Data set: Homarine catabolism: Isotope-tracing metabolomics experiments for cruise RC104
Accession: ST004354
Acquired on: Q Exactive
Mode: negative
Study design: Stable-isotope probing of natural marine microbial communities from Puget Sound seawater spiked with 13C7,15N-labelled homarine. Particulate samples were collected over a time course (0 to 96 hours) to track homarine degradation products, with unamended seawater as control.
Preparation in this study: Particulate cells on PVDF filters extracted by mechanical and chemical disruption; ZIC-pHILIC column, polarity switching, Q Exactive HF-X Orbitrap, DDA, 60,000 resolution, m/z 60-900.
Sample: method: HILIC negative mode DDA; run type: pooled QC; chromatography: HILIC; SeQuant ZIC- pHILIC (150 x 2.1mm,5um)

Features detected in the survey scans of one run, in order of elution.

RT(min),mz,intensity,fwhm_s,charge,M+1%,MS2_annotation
0.08,85.9982,1.7e5,15,-,-,
0.12,82.9528,7.3e5,42,-,-,
0.12,84.9498,3.1e5,31,-,-,
0.12,61.0005,1.4e5,6,-,-,
0.21,61.0006,1.2e5,9,-,-,
0.28,61.9870,9.5e5,9,-,-,
0.45,61.9870,8.7e5,7,-,-,
0.56,61.0005,1.3e5,12,-,-,
0.63,61.0006,1.2e5,18,-,-,
0.65,61.9870,8.0e5,7,-,-,
0.67,214.0798,1.4e5,13,-,-,
0.85,106.0397,1.6e6,6,-,-,
0.85,107.0350,3.8e5,6,-,-,
0.85,132.0554,2.2e5,5,-,-,
0.93,62.9960,1.6e6,21,-,-,
0.93,61.9870,7.9e5,10,-,-,
0.93,214.0806,1.4e5,17,-,-,
1.01,61.9870,7.3e5,5,-,-,
1.01,214.0806,1.4e5,8,-,-,
1.12,188.9384,1.4e5,97,-,-,
1.15,162.9590,1.5e5,77,-,-,
1.15,228.9312,1.4e5,76,-,-,
1.19,61.9953,1.5e6,5,-,-,
1.23,61.9870,7.1e5,14,-,-,
1.30,100.9842,2.4e5,196,-,-,
1.30,214.0807,1.4e5,15,-,-,
1.32,298.9425,2.6e5,16,1,6,
1.39,301.0475,1.2e5,13,1,11,
1.43,62.9960,1.7e6,83,-,-,
1.43,212.0937,1.2e5,31,-,-,
1.46,214.0804,1.5e5,21,-,-,
1.48,61.0004,1.3e5,25,-,-,
1.52,92.0240,1.2e5,7,-,-,
1.54,223.0192,3.2e5,12,1,9,
1.56,333.2067,1.5e5,20,1,22,
1.61,171.1380,1.5e5,21,1,15,
1.61,263.1648,1.5e5,19,1,17,
1.64,449.2022,2.0e5,17,1,21,
1.64,214.0805,1.4e5,22,-,-,
1.66,157.1223,5.1e5,15,1,10,
1.72,132.0554,1.7e5,22,-,-,
1.72,212.0544,1.2e5,8,-,-,
1.77,81.0444,3.6e5,88,-,-,
1.80,143.1065,3.5e5,20,1,9,
1.82,61.9951,1.8e6,18,-,-,
1.87,351.2172,1.4e5,22,1,25,
1.89,61.9870,6.8e5,18,-,-,
1.96,185.0268,1.2e6,22,1,7,
1.98,207.0114,8.1e5,23,1,9,
1.98,242.1756,1.6e5,14,1,15,
1.98,129.0908,1.5e5,17,-,-,
1.98,61.0005,1.2e5,11,-,-,
2.05,61.9870,5.5e5,16,-,-,
2.07,173.0808,1.2e5,12,-,-,
2.25,149.0597,1.5e5,13,1,12,
2.28,115.0751,1.6e6,10,1,6,
2.28,61.9953,1.6e6,6,-,-,
2.35,171.0111,3.3e5,13,1,7,
2.35,225.1602,1.9e5,11,1,16,
2.37,61.9953,1.5e6,5,-,-,
2.37,215.0827,3.4e5,6,2,24,
2.37,183.1017,2.1e5,6,-,-,
2.37,297.1702,1.6e5,6,1,19,
2.37,131.0701,1.3e5,8,-,-,
2.37,139.0058,1.3e5,20,-,-,
2.39,91.0207,7.4e5,16,-,-,
2.39,155.0702,3.5e5,5,1,9,
2.39,193.0861,1.6e5,6,1,14,
2.39,157.0859,1.5e5,6,-,-,
2.41,233.1024,1.6e6,5,1,10,
2.41,101.0594,4.3e5,7,1,4,
2.41,199.0604,1.4e5,5,-,-,
2.43,61.9870,6.0e5,13,-,-,
2.52,116.9272,2.4e5,56,-,-,
2.54,62.9960,1.5e6,9,-,-,
2.54,61.9870,7.7e5,12,-,-,
2.54,61.0006,1.2e5,9,-,-,
2.56,61.9953,1.5e6,5,-,-,
2.56,132.0554,2.5e5,18,1,9,
2.59,106.0397,2.2e6,16,-,-,
2.59,107.0349,4.9e5,16,1,4,
2.59,109.0394,4.3e5,18,1,6,
2.59,91.0288,2.7e5,20,1,5,
2.59,82.0397,1.9e5,8,-,-,
2.59,92.0240,1.7e5,12,-,-,
2.59,145.0508,1.7e5,9,-,-,
2.59,120.0554,1.3e5,19,-,-,
2.59,65.0132,1.3e5,8,-,-,
2.68,61.9953,1.4e6,5,-,-,
2.75,214.0808,1.3e5,13,-,-,
2.85,61.9953,1.5e6,5,-,-,
2.85,61.9870,8.4e5,13,-,-,
2.90,106.0397,2.0e6,17,-,-,
2.90,83.0237,5.1e5,17,1,4,
2.90,107.0349,3.9e5,18,-,-,
2.90,92.0240,1.3e5,16,-,-,
2.90,145.0508,1.3e5,14,-,-,
2.94,61.9870,9.1e5,8,-,-,
2.94,214.0807,1.5e5,37,-,-,
3.01,121.0282,1.3e5,50,-,-,
3.03,61.9953,1.8e6,5,-,-,
3.03,62.9960,1.6e6,53,-,-,
3.07,81.0444,3.1e5,11,-,-,
3.09,61.0004,1.3e5,5,-,-,
3.18,124.9901,2.8e5,32,-,-,
3.18,96.9587,1.4e5,64,-,-,
3.34,61.9953,1.6e6,5,-,-,
3.38,61.9870,9.1e5,12,-,-,
3.49,214.0804,1.3e5,15,-,-,
3.54,106.0397,1.6e6,5,1,4,
3.54,107.0349,3.7e5,5,1,3,
3.54,81.0444,3.6e5,276,-,-,
3.54,91.0288,2.2e5,11,-,-,
3.54,132.0554,2.0e5,5,1,6,
3.54,145.0508,1.3e5,5,-,-,
3.67,61.9952,1.6e6,5,-,-,
3.67,214.0805,1.4e5,14,-,-,
3.72,61.9870,1.0e6,22,-,-,
3.74,107.0350,3.2e5,5,-,-,
3.74,132.0555,1.7e5,5,-,-,
3.74,145.0507,1.2e5,5,-,-,
3.81,214.0807,1.4e5,11,-,-,
3.83,61.9952,1.5e6,5,-,-,
3.87,61.0005,1.3e5,20,-,-,
3.87,76.9687,1.2e5,65,-,-,
3.90,87.0438,3.3e5,29,1,4,
3.92,233.0660,2.3e5,26,1,10,
3.94,61.9870,9.8e5,21,-,-,
4.05,137.0344,2.7e5,25,-,-,
4.07,107.0350,2.7e5,11,-,-,
4.14,61.9952,1.5e6,5,-,-,
4.14,214.0807,1.3e5,12,-,-,
4.26,110.9744,2.5e5,24,-,-,
4.36,61.9870,2.4e6,14,-,-,
4.40,82.9528,3.3e5,41,-,-,
4.47,106.0397,1.5e6,11,1,4,
4.47,107.0349,3.3e5,11,-,-,
4.47,132.0555,2.0e5,5,-,-,
4.58,61.9870,1.0e6,15,-,-,
4.64,214.0808,1.4e5,21,-,-,
4.67,61.9953,1.6e6,5,-,-,
4.69,61.0005,1.3e5,33,-,-,
4.73,107.0350,2.1e5,13,1,5,
4.80,61.9870,1.1e6,13,-,-,
4.86,61.9870,1.1e6,9,-,-,
5.02,61.0006,1.2e5,13,-,-,
5.04,132.0555,1.4e5,12,-,-,
5.04,214.0808,1.2e5,20,-,-,
5.06,76.9687,1.4e5,339,-,-,
5.08,61.9870,1.2e6,8,-,-,
5.12,214.0803,1.5e5,8,-,-,
5.14,134.0460,7.6e5,26,1,7,C4H8NO4-
5.21,61.0004,1.3e5,14,-,-,
5.26,106.0397,1.2e6,27,-,-,
5.26,214.0806,1.3e5,7,-,-,
5.32,107.0350,2.2e5,21,-,-,
5.32,132.0555,1.2e5,21,-,-,
5.35,126.9037,4.2e5,16,-,-,
5.49,61.9951,2.0e6,31,-,-,
5.49,146.9648,6.2e5,76,-,-,
5.51,61.9870,1.1e7,12,1,0,
5.54,209.9483,2.0e6,29,1,11,
5.66,214.0802,2.0e5,7,-,-,
5.68,61.9870,1.1e7,9,-,-,
5.68,61.9950,2.4e6,20,-,-,
5.68,61.1148,1.4e5,5,-,-,
5.70,62.9960,2.1e6,143,-,-,
5.77,212.0545,1.2e5,55,-,-,
5.80,61.0005,1.8e5,16,-,-,
5.80,61.1149,1.2e5,18,-,-,
5.85,106.0397,1.2e6,9,1,5,
5.85,83.0237,2.7e5,13,-,-,
5.85,91.0288,1.8e5,19,-,-,
5.94,62.9960,1.9e6,10,-,-,
5.96,61.0007,1.6e5,15,-,-,
5.98,61.9951,2.0e6,14,-,-,
6.00,212.0939,1.3e5,54,-,-,
6.09,62.9960,1.6e6,17,-,-,
6.15,136.0391,1.2e5,25,-,-,
6.18,61.9951,1.6e6,9,-,-,
6.20,214.0808,1.4e5,16,-,-,
6.25,306.0575,1.4e5,31,1,20,
6.29,111.0186,2.0e5,31,1,7,
6.38,107.0349,1.7e5,9,-,-,
6.38,91.0288,1.3e5,9,-,-,
6.43,61.9951,1.6e6,24,-,-,
6.43,62.9960,1.5e6,29,-,-,
6.54,214.0806,1.6e5,37,-,-,
6.69,164.0706,1.3e5,26,-,-,
6.78,61.9951,1.5e6,24,-,-,
6.82,61.9870,7.0e6,5,-,-,
6.82,166.0532,5.7e5,205,-,-,
6.82,107.0349,4.3e5,12,-,-,
6.82,121.0506,1.8e5,5,-,-,
6.82,96.9587,1.7e5,61,-,-,
6.84,132.0554,1.7e5,26,1,12,
6.84,91.0288,1.3e5,9,-,-,
6.87,61.0006,1.2e5,9,-,-,
6.93,106.0397,1.6e6,13,1,4,
6.93,61.9952,1.5e6,5,-,-,
